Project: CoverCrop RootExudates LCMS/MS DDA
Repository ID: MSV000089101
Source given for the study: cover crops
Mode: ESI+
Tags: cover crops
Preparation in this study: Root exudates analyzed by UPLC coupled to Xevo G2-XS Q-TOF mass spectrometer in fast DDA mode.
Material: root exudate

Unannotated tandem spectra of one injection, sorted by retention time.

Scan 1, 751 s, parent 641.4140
strong (>30%): 628.0276 118.9786 203.0639 244.0721 509.8283 492.5390 283.2623 554.1064 577.2562 456.7316 491.4068 117.0868 234.1104 256.2379 304.7131 337.1264 521.8866 599.4301 191.0654 284.1980 407.9403 196.8688 363.1859 611.4080

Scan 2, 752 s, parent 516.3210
strong (>30%): 396.3436 277.1470 386.3741 495.3142 501.8722 340.0986 499.9312 385.2060 287.0701 341.1265 480.3561 259.2198 291.8753 353.2855 459.2578 479.3110

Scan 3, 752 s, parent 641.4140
strong (>30%): 181.0583 621.7474 624.2678 410.3595 487.3178 537.9131 545.0003 273.1489 577.7513 262.1891 311.2988 515.5117 566.4709 148.0794 208.0482 273.1658 324.9560 347.0025 634.0081 283.2606 581.3597 581.4979 160.1351 244.1669 395.2033 434.3328 551.3573 613.4434

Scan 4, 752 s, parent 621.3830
strong (>30%): 357.1589 492.5351 502.6586 603.4421 64.9821 159.1264 200.9302 567.0200 343.1770 339.3311
medium (5-30%): 226.9419 540.9594 203.0683 220.1667 341.2006 512.3985 604.3769 101.0918 417.2324 608.4857 81.0659 229.0457 282.8418 601.3887

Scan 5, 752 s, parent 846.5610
strong (>30%): 846.5579
medium (5-30%): 561.4073 519.2640 816.5469
weak (<5%): 140.0727 570.0923 418.0970 604.3623 825.5258 761.9056 446.9519 442.9181 719.4281 776.4796 800.4968 550.0050 175.1093 222.1704 747.3182 562.3684 830.4053

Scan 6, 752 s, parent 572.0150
strong (>30%): 165.1289
medium (5-30%): 221.1509 445.4446 492.4552 544.2745 289.0941 233.0660 160.0652 399.2075 403.2397 509.3889 135.0870 319.2169 390.9507 351.2197

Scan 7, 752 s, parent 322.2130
strong (>30%): 308.0929 181.1106 237.1647 109.0981 187.1104 217.9229 223.1351 271.2137 137.0552 127.0098 266.1903 210.1239 193.0787 240.1183 194.1130

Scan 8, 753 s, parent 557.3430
strong (>30%): 447.3397 161.0947 278.1412 487.5142 475.1922 541.8365 385.8576 521.3903 260.9354 293.1833 132.9824 218.9279 425.2408
medium (5-30%): 517.3596 279.9622 371.2180 442.3185 126.9821 303.1849 516.3428 363.1690 120.0864 239.0616 256.8207 273.1044 289.1668 290.2881 399.2784

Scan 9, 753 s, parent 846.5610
strong (>30%): 846.5547
medium (5-30%): 495.8524 568.3848
weak (<5%): 404.6566 765.9262 800.3770 710.4232 830.5294 221.0471 764.9489 503.4067 620.4157 765.5252

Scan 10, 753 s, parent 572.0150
strong (>30%): 173.1155 508.4290 101.0974 497.3975 302.1735 266.8443 457.4031 233.1066 242.9260 319.9557 396.1870 203.1650 259.1210 326.9901 420.0512

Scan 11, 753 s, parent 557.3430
strong (>30%): 557.3447 544.3474
medium (5-30%): 488.8473 468.2036 443.2701 540.3527 312.1785 513.2898 177.0845 80.9407 152.1052 329.1692 553.9834

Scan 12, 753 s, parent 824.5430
strong (>30%): 824.5375
weak (<5%): 795.0294 642.3594 762.1291 173.1557 529.3588 610.7435 772.9263 379.0036 797.5740 421.8256 573.1406 301.1384 655.0684 716.6111 738.3493

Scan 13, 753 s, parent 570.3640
strong (>30%): 133.0851 327.8459 317.1887 274.7755 372.2440 530.3654 177.1099 302.9826 81.0349 496.3387 327.1985 91.0557 133.0955 322.1487 343.0217 532.4135 203.0270 322.2422 382.0709 489.2888 552.4436 553.0624

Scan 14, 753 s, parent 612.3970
strong (>30%): 528.5610 310.1587 175.0991 487.3453 602.9581 409.2694 184.1328 111.0743 567.5165 577.4193 177.1203 410.3336 290.1754 544.3289 388.0609 469.3832

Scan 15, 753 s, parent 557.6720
strong (>30%): 317.2146 244.1055 250.1790 519.3660 197.0226 516.8458 361.8951 330.2158 466.3383 279.0931 131.0731 171.0904 385.1783 516.2405 436.4687 440.1355 517.9349
medium (5-30%): 187.1864 265.1920 389.2387

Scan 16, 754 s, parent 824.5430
strong (>30%): 824.5367
medium (5-30%): 561.3599
weak (<5%): 234.7802 616.7459 647.2830 772.5214 145.1193 158.9719 716.5271 157.1226 306.3295 703.4919 341.0263 504.4969 788.2025

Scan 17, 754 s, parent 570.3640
strong (>30%): 177.1200 570.3584 133.0968 333.1034
medium (5-30%): 367.1602 139.0963 515.3183 255.1333 282.0978 330.3250 380.7859 392.1219 567.3425 389.2494 91.0596 133.0832 121.0840 329.2731 372.2540 437.0004 467.1577

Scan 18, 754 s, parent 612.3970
strong (>30%): 612.3954
medium (5-30%): 439.1338 440.1694 562.7262 567.4169 465.2574 441.3502 312.3100 459.4019 175.1057 583.7054 89.0621 290.1580 385.3331 395.2243 538.6617 563.0867 89.0538 437.1964 550.4292 464.2360 571.3362 594.2932 541.8090 388.2288 525.3647 566.3719 283.2664

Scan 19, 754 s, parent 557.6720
strong (>30%): 526.9250 328.1109 489.3914 333.1984 304.0087 441.3250 475.3503 241.8604 475.2494 518.2830 419.3150 516.3707 253.9478 279.0877 547.5684

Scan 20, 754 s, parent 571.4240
strong (>30%): 571.4174
medium (5-30%): 470.2726 521.5185
weak (<5%): 473.3287 134.9955 386.6927 245.1536 260.9302 133.0999 231.0845 498.2615 530.1261 229.0392 362.2747 381.3413 548.6536 567.3334 210.9855 412.3200 530.2108 131.0645 133.0866 260.1210 300.0789 401.0301

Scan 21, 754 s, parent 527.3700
strong (>30%): 358.1526 133.0852 239.1526 469.3519 114.0606 359.1569 278.0553 269.1404 369.0824 510.3984 150.9115 252.9034 446.2848 495.2596

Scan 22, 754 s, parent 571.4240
strong (>30%): 571.4207
medium (5-30%): 133.0863 371.2318
weak (<5%): 382.2116 425.1624 248.0966 280.1268 509.2948 295.1961 393.0611 213.1635 531.2935 176.0310 122.9462 312.2091 316.1815

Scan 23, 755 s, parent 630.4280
strong (>30%): 343.1491 512.5717 313.2084 119.0771 473.3001 215.1516 233.1847
medium (5-30%): 432.3785 147.0732 177.1098 258.9920 311.3060 420.8775 504.8382 624.6063 331.2127 175.1336 292.2011 319.2234 461.3867 117.0912 599.3951 630.4326 149.0223 167.0644 249.1905 249.2142 341.0137

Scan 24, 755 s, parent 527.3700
strong (>30%): 496.2668 492.3288 89.0615 133.0846 239.1666 79.0906 415.1809 457.2688 171.0985 256.9573 487.3145 385.1864 408.1302 419.3531 509.8346 132.0791 327.2577 80.9505

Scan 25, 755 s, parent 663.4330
strong (>30%): 603.5270 399.0793 275.1729 403.2457 478.0905 98.9239 449.3082 410.3433 438.9365 159.1253 259.1353 387.3649 646.5346 647.4677 202.1359 253.1225 411.2915 439.2159 592.8327

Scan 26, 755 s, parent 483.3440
strong (>30%): 96.9315 200.1239 226.1430 193.0937 133.0928 235.1681 229.1593 329.1809 448.4323 202.1624 257.1875 416.1662 279.1489 443.2741 160.0092 442.2883 443.3080 273.1134 288.1448 393.2426 467.2461

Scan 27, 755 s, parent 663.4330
strong (>30%): 401.8210 463.4233 137.1042 422.1559 334.0110 423.1687 585.3875 336.9029 418.0549 617.5026 282.1879 551.3271 389.1257

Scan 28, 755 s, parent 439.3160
strong (>30%): 133.0909 145.1024 302.0514 399.1896 422.3327 318.8803 398.3154 357.1420 270.0417 167.0124
medium (5-30%): 241.2007 399.2537

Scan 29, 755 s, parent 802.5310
strong (>30%): 802.5339
medium (5-30%): 556.0995 485.1890
weak (<5%): 323.1076 462.7615 567.5154 201.1547 234.1929 512.4748 131.0758 534.7836 580.0803 99.0711 761.4382 789.5890 223.8937 396.3083 625.4390 730.5439 373.0623 679.9650 702.4091

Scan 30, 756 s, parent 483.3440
strong (>30%): 171.0076 442.3009 177.0623 315.1620 423.2970 289.0247 156.1082 446.3438 283.1953 115.0567 245.9424 315.1467
medium (5-30%): 205.1373 252.1859 430.4047 441.2879

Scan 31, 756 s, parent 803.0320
strong (>30%): 803.0382
medium (5-30%): 591.3749 59.0537
weak (<5%): 574.9307 562.6072 117.0988 709.4319 388.2596 417.4905 541.9411 794.0811 89.0536 140.0548 613.8953 653.4299 786.1883 284.0979 544.3145 597.4030 664.9625 114.8885 161.0790 321.1707 399.0277 629.7872

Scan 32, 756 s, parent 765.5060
strong (>30%): 765.5143
weak (<5%): 738.4226 231.1588 598.3723 640.9504 348.0617 513.3297 306.2254 447.3768 606.2288 719.4776 173.0945 452.8472 598.3500 674.4451 729.6263 487.0587 487.1164 573.2313 623.4474 723.9795 115.0808 160.1196 313.1836 449.3068 669.4775 675.2462 710.4207

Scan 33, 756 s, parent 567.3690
strong (>30%): 524.1810 442.2608 278.1840 408.6780 409.1218 505.4218 224.1203 401.2859 299.0919 351.7158 539.8662 238.1760 281.2006 271.1002 526.3384 539.3333
medium (5-30%): 133.0851 161.0175 201.1500 369.2220 175.1300 439.3359 457.2607

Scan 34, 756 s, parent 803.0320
strong (>30%): 803.0293
medium (5-30%): 373.2000
weak (<5%): 553.0161 759.9352 777.6334 608.9805 147.0951 117.0957 233.1742 235.1592 457.2783

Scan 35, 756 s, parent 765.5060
strong (>30%): 765.5145
weak (<5%): 679.7965 598.3453 763.8511 117.0901 743.1497 175.1423 575.5443 444.8528 666.7313 744.4795 469.3181 752.3174 297.2796 413.2135 599.3513 707.5110 418.0200 401.2682 91.0561 727.3511 742.6714 245.1099 319.1449 430.9736 468.2668

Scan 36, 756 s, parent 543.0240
strong (>30%): 543.0168
medium (5-30%): 275.1245 262.1026 459.3108 223.0874 484.3882 264.8490 312.0417 315.1757 296.1541 383.3043 118.9665 282.1200 319.1876 258.9428 479.3088 408.2226
weak (<5%): 165.1290 231.0982 526.4236

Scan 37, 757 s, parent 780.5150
strong (>30%): 780.5166
weak (<5%): 732.7357 497.1678 740.9286 255.1646 745.1478 683.2913 310.2108 417.1893 561.3548 652.9213 253.1763 749.9930 200.1328 686.9523

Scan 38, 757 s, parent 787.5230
strong (>30%): 787.5211
medium (5-30%): 746.9590 399.3477
weak (<5%): 572.3725 463.0833 641.4490 210.1808 602.4278

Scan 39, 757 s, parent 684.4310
strong (>30%): 133.0898 213.0164 436.3500 131.1160 501.2819 642.4417 194.1618 640.2018 389.9340 586.4967 641.9317 668.4532 250.8922 652.7296 195.0567 306.9182 545.3805 626.4270 494.1596 309.8997 380.9013 626.3515

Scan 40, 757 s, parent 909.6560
strong (>30%): 909.6521
medium (5-30%): 598.0306 735.4681
weak (<5%): 291.0737 642.4539 893.6199 428.1543 868.9546 434.3255 876.6146 891.4824

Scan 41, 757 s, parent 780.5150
strong (>30%): 780.5178
weak (<5%): 685.9688 757.4846 596.0860 507.0988 522.4684 664.1174 664.2928 695.3637 399.2729 666.3368 717.5499

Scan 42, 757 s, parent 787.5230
strong (>30%): 648.4476 678.7309 432.8503 730.7156 591.3804 731.4639 780.2226 738.3484 461.2368 776.0501 453.1064 640.4568 667.4288 691.7457 714.4402

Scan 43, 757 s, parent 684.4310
strong (>30%): 684.4321
medium (5-30%): 269.0466 653.0632 323.0297 665.4131 575.8647 657.3866 251.1742 406.3376 502.3175 284.1283 637.3945 297.2769 641.9299 188.0972 221.0870 450.8837 581.3254 641.9496 430.2206 576.0487 273.1720 341.0188 471.3059 594.5576 640.3741

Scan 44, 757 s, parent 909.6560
strong (>30%): 909.6614
medium (5-30%): 832.4707 843.8526 367.2513 681.5201 631.5289 740.5144 851.0001 225.1461 627.3695
weak (<5%): 384.1920 695.3782 548.2695 658.6304 446.2962 478.8364 869.8873

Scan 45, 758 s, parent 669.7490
strong (>30%): 624.3638 313.1863 517.2782 332.1942 409.7849 640.0193 573.7963 488.0154 628.9611 531.4986 605.4069 195.1122 621.0422 471.2571 254.9791 387.1647 535.3056 641.4194 641.9612 535.3270

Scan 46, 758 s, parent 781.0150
strong (>30%): 781.0198
weak (<5%): 470.3270 559.4150 538.8721 729.6598 749.7106 284.0497 718.5314 227.1100 686.4335 261.9204 581.8638 716.9698 442.1048 464.8874

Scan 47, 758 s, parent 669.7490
strong (>30%): 640.9457 144.0775 368.4340 641.4220 570.3193 313.1862 657.0172 542.3666 221.1210 188.0973 281.8484 583.0165 641.7580 237.0419 652.3621 355.2844 432.9070 642.3903 465.3126 489.8214 403.7820 629.3118 551.2629 641.4428 641.9401 495.9610 497.3654 502.1833

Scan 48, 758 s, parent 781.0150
strong (>30%): 781.0203
medium (5-30%): 762.5183 752.8150
weak (<5%): 740.4810 192.0017 595.1362 495.3605 720.7777 199.1398 669.9377 765.8019 160.1386 420.0946 174.0307 205.0426 241.1657 389.1161 540.3647 593.9173 699.2657 133.9946 535.2419 719.4471

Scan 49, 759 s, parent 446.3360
strong (>30%): 147.0686 343.0176 342.0199 207.0382 149.0584
medium (5-30%): 221.0942 350.7654 342.0376 346.0694 209.0316 344.0151 223.0627 325.9930 341.0075 388.1457 428.2777 208.0199 215.0388 217.0789 251.1532 326.9979 327.9891 343.8149 252.2520 340.0762 341.0275 175.0398 177.0849

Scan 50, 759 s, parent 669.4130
strong (>30%): 647.3809 453.3142 375.2127 586.9929 444.3528 589.1656 641.9080 492.3004 611.4797 320.2156 626.3462 123.9457 235.0871 519.2677 628.4236 392.3186 642.0491 177.1049 219.0283 239.8553 380.2721 624.1707 633.3741 285.2741 653.5123

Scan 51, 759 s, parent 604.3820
strong (>30%): 239.1420 173.1392 545.4879 323.0916 315.1812 433.8597 559.3853 335.0172 195.0453 371.0615 417.2534 437.2441 75.0444 193.1242 228.1594 230.1987 261.1665 292.1857 377.0988 503.3232 543.3054 247.1213 348.2135 429.2408 434.2916 361.2000 393.2614
